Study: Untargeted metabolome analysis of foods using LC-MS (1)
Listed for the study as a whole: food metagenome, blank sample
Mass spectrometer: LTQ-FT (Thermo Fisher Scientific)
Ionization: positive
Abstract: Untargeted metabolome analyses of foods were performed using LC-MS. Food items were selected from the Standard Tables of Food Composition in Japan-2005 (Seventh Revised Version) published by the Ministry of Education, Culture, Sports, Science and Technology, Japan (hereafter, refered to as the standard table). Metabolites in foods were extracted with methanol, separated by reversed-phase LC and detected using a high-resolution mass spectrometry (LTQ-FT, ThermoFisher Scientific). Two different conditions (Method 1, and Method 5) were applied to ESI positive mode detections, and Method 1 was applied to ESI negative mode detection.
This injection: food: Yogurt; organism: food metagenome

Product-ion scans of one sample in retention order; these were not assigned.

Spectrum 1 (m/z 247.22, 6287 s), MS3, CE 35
81.019 4
92.998 7
94.888 20
107.230 19
109.074 15
121.095 51
123.031 17
135.032 63
136.969 8
149.094 37
150.776 18
152.974 3
163.021 100
164.606 5
165.256 41
177.112 51
179.417 5
191.171 71
205.280 29
219.555 12

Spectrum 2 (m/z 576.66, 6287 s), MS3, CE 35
197.250 8
308.186 4
313.457 10
322.454 12
323.265 4
324.398 76
325.381 4
366.346 7
447.050 5
493.803 7
520.711 7
531.630 7
559.528 8
560.541 100
561.887 5

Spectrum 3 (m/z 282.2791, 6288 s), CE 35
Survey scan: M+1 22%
135.035 3
149.027 5
163.110 4
165.109 3
177.174 5
191.218 3
198.242 4
212.240 6
247.199 84
265.170 100

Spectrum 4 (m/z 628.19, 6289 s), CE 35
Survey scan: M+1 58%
223.089 9
311.323 6
323.139 7
355.074 14
371.018 13
415.318 7
419.456 5
445.191 12
448.148 9
500.350 11
501.521 5
507.351 11
525.694 10
528.737 10
535.262 10
540.206 9
551.409 6
560.946 11
578.402 12
579.640 10
580.435 7
592.012 8
592.947 14
596.290 8
597.002 7
609.270 18
610.621 20
611.414 100

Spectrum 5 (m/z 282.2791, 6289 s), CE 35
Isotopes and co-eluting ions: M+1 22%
138.002 4
150.010 3
178.091 4
247.270 13
248.309 79
266.303 100

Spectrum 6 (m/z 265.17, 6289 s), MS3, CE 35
96.872 3
122.941 4
137.128 3
149.060 7
151.171 7
162.980 5
165.149 4
177.201 5
191.047 4
247.296 100

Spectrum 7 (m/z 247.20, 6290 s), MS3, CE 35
80.988 11
93.067 6
95.057 14
97.024 3
106.594 4
107.224 4
109.113 26
120.932 37
123.097 10
135.075 49
137.094 8
149.088 82
151.160 10
163.141 100
164.984 17
177.115 57
191.168 64
205.176 17
219.080 6

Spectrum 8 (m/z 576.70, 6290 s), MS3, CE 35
185.221 3
194.149 4
264.389 6
295.353 8
306.326 6
307.471 7
308.310 5
312.378 11
322.503 11
323.388 7
324.479 39
325.512 7
366.195 9
560.648 100
561.697 11

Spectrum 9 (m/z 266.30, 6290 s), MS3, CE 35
94.977 3
96.133 4
122.429 3
123.044 4
163.859 5
166.155 5
167.942 4
177.063 4
178.090 6
194.130 6
248.279 100

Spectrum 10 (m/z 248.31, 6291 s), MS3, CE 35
81.010 17
82.148 17
94.982 31
95.835 18
108.028 11
109.950 7
121.103 9
122.188 11
123.076 12
124.010 12
135.025 81
136.056 58
137.135 20
138.104 16
149.210 74
150.132 73
150.988 12
151.986 27
163.069 36
164.135 82
165.113 13
166.076 24
177.160 46
178.115 100
191.422 39
192.109 43
206.193 27
219.125 9

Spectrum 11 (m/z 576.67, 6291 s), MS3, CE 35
206.261 8
283.516 5
295.135 6
306.574 5
314.441 3
322.348 11
324.301 100
325.443 15
342.151 12
419.881 4
464.712 8
559.616 8
560.579 84
561.996 30

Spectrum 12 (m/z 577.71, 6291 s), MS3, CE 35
239.393 4
307.213 6
313.538 8
322.470 11
323.311 15
324.418 44
325.376 35
367.502 7
380.345 4
479.834 4
541.442 4
559.536 12
560.574 48
561.691 100
562.737 15

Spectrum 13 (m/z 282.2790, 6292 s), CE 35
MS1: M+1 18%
178.205 4
199.225 3
213.215 3
247.166 14
248.201 72
265.221 24
266.208 100

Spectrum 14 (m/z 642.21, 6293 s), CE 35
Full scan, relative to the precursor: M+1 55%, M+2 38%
206.965 6
223.012 14
267.124 16
281.154 8
285.117 5
296.967 6
327.132 5
341.174 3
355.130 74
370.977 100
393.285 4
429.068 15
444.990 42
505.368 8
507.304 5
533.621 5
592.757 21
593.568 3
596.541 3
611.317 4
623.700 11
624.519 3
625.262 7

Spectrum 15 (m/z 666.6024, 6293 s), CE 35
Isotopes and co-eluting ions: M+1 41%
243.137 6
265.090 13
290.762 6
326.914 6
377.158 8
381.229 9
435.662 10
445.326 8
480.344 7
481.535 7
492.329 6
521.620 17
554.378 9
557.485 8
561.334 6
567.706 11
592.438 7
595.071 8
599.480 39
603.066 11
610.690 9
616.774 12
617.471 52
625.656 12
630.856 24
635.304 24
648.929 100
649.848 13

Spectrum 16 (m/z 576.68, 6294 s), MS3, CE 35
226.311 6
253.036 4
312.201 15
322.220 25
324.255 32
325.285 4
366.623 5
484.551 6
520.901 5
558.167 9
560.616 100
561.569 13

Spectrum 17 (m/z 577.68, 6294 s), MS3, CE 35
181.129 6
192.537 4
248.329 4
264.511 11
308.478 5
322.358 30
324.302 68
325.433 9
343.107 7
366.594 7
381.191 4
392.201 12
558.761 4
559.968 5
560.631 100
561.328 19
561.976 7

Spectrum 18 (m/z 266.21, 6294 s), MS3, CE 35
111.015 10
135.829 5
150.189 5
162.872 4
164.020 6
166.229 5
248.261 100

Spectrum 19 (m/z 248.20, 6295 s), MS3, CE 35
92.996 15
95.036 17
97.965 5
107.980 11
109.056 19
121.024 48
122.138 15
123.012 27
124.147 17
135.144 65
136.004 49
136.875 5
139.792 5
149.131 11
150.076 74
151.157 12
152.034 13
163.334 39
164.163 67
165.389 23
166.150 13
177.220 17
178.176 100
191.095 25
192.278 80
205.645 4
206.362 18
220.254 42

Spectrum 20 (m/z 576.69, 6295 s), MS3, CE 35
210.813 5
225.198 4
238.992 4
264.461 4
287.194 6
304.588 4
306.402 4
307.427 5
313.242 4
322.294 16
323.386 10
324.272 59
325.434 23
342.072 8
462.625 4
473.344 3
521.771 6
558.375 8
560.123 15
560.727 100
561.683 43

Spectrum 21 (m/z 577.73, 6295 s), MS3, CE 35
213.126 5
323.800 13
324.434 14
325.461 61
326.552 3
380.280 5
451.663 10
535.421 4
560.601 46
561.688 100
563.105 6

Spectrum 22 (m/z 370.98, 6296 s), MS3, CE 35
355.067 100

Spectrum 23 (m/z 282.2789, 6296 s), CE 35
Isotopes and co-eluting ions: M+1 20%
178.082 3
192.194 4
227.136 4
248.227 78
266.223 100

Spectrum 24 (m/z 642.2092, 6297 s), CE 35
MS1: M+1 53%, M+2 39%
207.008 10
221.117 4
223.063 9
267.062 20
281.170 7
284.935 3
327.066 5
355.168 56
371.004 100
393.267 7
429.098 10
445.039 47
504.308 3
505.443 8
507.276 3
581.342 4
592.380 9
593.228 7
610.834 8
611.602 8
623.981 4
625.492 6

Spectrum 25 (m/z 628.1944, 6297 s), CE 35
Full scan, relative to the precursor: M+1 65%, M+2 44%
222.969 7
227.212 4
279.072 7
301.837 5
307.245 4
333.017 4
363.342 4
372.247 8
395.671 5
418.890 7
420.369 6
479.195 6
507.574 13
508.401 4
509.718 4
516.708 4
521.534 4
526.438 4
535.038 4
548.418 4
561.354 12
579.370 19
592.764 4
593.460 9
594.214 5
596.991 3
611.151 100
612.232 29

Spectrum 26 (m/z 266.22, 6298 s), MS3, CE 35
95.955 3
137.200 3
149.212 4
150.204 4
153.940 3
164.156 7
177.333 3
178.124 5
248.278 100

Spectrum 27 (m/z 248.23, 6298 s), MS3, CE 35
81.040 8
83.050 6
94.905 15
95.888 9
107.046 14
107.852 12
109.930 5
121.032 14
122.061 24
123.167 12
135.022 28
136.021 55
137.082 19
138.289 8
149.072 45
150.128 66
151.155 6
152.153 10
163.000 35
164.110 100
165.210 14
166.102 14
177.326 29
178.232 67
191.097 29
192.221 54
205.276 6
206.321 17

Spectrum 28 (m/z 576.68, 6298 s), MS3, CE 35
312.328 8
322.330 12
324.396 45
325.371 11
342.248 3
350.316 3
450.316 4
558.713 11
560.696 100
561.782 25

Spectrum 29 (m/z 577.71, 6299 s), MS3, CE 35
168.844 6
173.405 6
210.264 6
237.975 7
239.379 8
243.202 5
265.214 10
267.043 8
294.989 9
305.505 15
307.295 5
309.074 22
311.469 5
322.635 18
323.370 8
324.385 32
325.428 66
326.544 14
378.545 13
400.421 8
492.539 6
507.218 13
508.907 9
514.491 8
549.819 6
560.704 59
561.735 100
562.814 32

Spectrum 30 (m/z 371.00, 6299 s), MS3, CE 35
355.187 100

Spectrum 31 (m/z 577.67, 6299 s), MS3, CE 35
156.089 3
264.399 7
266.890 4
269.125 4
296.549 6
304.309 7
307.539 8
308.442 18
309.384 3
313.288 14
322.481 12
323.491 14
324.464 9
325.318 20
365.721 8
452.809 3
559.633 7
560.589 11
561.207 17
561.813 100
562.809 13

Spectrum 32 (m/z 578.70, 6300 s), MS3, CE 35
240.296 12
265.164 34
267.597 13
295.340 22
308.384 9
309.115 10
313.363 14
323.353 20
324.227 46
325.371 45
326.290 20
367.700 7
507.640 8
560.636 4
561.992 76
562.831 100
563.706 6

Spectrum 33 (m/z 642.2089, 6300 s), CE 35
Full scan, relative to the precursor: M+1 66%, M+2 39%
207.074 9
223.107 17
267.156 17
281.031 4
297.036 3
327.307 5
341.104 5
355.100 47
371.103 100
428.984 17
444.943 26
505.455 7
507.083 8
574.693 3
592.734 18
610.649 3
611.386 7
624.243 4
625.274 8

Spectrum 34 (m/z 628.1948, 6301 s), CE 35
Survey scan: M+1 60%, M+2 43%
221.060 8
267.058 10
357.186 5
371.049 9
372.221 13
392.469 6
403.403 5
409.396 8
446.088 9
449.138 7
463.218 5
477.673 5
479.331 5
507.253 13
522.874 7
543.687 6
551.868 6
561.460 28
572.743 6
579.498 18
583.377 6
585.823 6
593.232 18
594.170 7
597.202 8
610.649 46
611.338 100
612.300 34

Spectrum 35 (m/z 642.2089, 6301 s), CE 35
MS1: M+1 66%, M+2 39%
207.076 9
222.997 15
224.155 8
267.076 24
297.053 6
341.168 9
355.099 29
356.115 96
370.967 67
372.050 100
389.763 9
428.913 12
429.788 13
430.436 11
433.233 19
445.027 27
445.956 59
505.361 22
507.331 18
558.573 6
575.236 15
593.492 30
594.255 6
611.339 30
612.294 8
624.656 27
625.555 28
626.491 8

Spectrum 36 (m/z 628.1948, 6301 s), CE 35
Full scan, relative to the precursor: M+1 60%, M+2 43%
281.211 5
327.273 8
355.039 9
371.692 11
372.993 13
446.782 24
467.892 7
478.161 5
489.540 6
507.150 5
509.305 7
516.486 7
525.256 17
541.336 6
545.571 11
546.476 7
563.035 6
568.275 5
569.451 9
580.283 18
581.113 21
593.634 15
594.690 21
597.866 8
598.793 10
611.040 10
612.214 100
613.207 16

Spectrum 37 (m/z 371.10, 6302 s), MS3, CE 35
355.156 100

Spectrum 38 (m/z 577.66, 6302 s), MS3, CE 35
240.601 3
241.243 4
265.204 3
279.215 4
297.205 5
309.352 3
313.617 8
322.646 10
323.312 18
324.397 48
325.382 45
326.335 7
546.402 6
559.727 5
561.618 100
562.769 44

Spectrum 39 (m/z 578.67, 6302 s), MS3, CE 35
221.011 7
296.040 3
304.411 6
307.209 7
308.298 3
312.539 8
313.243 4
323.253 13
324.411 27
325.385 52
326.608 10
482.418 3
522.483 4
532.692 5
559.839 5
561.624 63
562.702 100

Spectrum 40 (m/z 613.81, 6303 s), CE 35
414.737 37
437.030 29
567.734 30
570.229 100

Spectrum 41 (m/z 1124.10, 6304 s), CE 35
624.541 100

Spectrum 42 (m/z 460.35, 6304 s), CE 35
429.299 100

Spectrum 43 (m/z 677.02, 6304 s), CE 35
246.013 66
479.380 100

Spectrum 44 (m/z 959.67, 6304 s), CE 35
326.758 100
730.283 100

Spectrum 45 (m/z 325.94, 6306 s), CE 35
213.136 6
264.710 5
268.170 11
269.294 35
284.790 100
298.793 4

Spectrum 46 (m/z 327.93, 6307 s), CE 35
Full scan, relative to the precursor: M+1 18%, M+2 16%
131.001 4
143.101 5
154.939 7
213.254 5
226.938 10
240.898 6
271.118 5
285.062 4
286.082 29
286.848 100
288.042 4
298.267 5
299.350 7
304.790 7
307.034 4
308.091 4

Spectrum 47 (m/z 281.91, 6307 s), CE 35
240.846 100
247.219 21

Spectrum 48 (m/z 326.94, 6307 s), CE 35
280.968 5
283.104 4
284.168 3
285.836 100
289.832 5
298.698 6
303.737 5
306.277 8
309.229 16
309.875 3

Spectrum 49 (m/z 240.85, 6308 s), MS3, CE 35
196.899 20
199.766 77
212.930 100
217.892 7
230.683 5

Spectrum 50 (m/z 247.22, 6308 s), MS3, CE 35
80.955 32
93.257 5
95.042 21
108.964 26
121.052 44
123.226 17
135.044 100
136.988 17
138.985 14
144.041 19
149.077 63
151.205 5
163.179 98
165.218 4
177.205 10
191.219 46
204.963 34
219.235 11

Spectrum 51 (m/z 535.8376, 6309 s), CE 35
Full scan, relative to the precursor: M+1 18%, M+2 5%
311.970 15
359.172 9
377.658 26
379.223 45
424.049 43
429.852 14
435.875 14
458.885 10
466.814 15
482.477 10
485.791 14
489.461 30
491.844 56
492.860 14
494.283 24
494.993 88
499.020 25
508.772 39
512.075 41
513.792 33
514.717 68
517.828 10
521.309 23
522.605 22
526.307 100
527.701 57
528.555 11
531.013 16
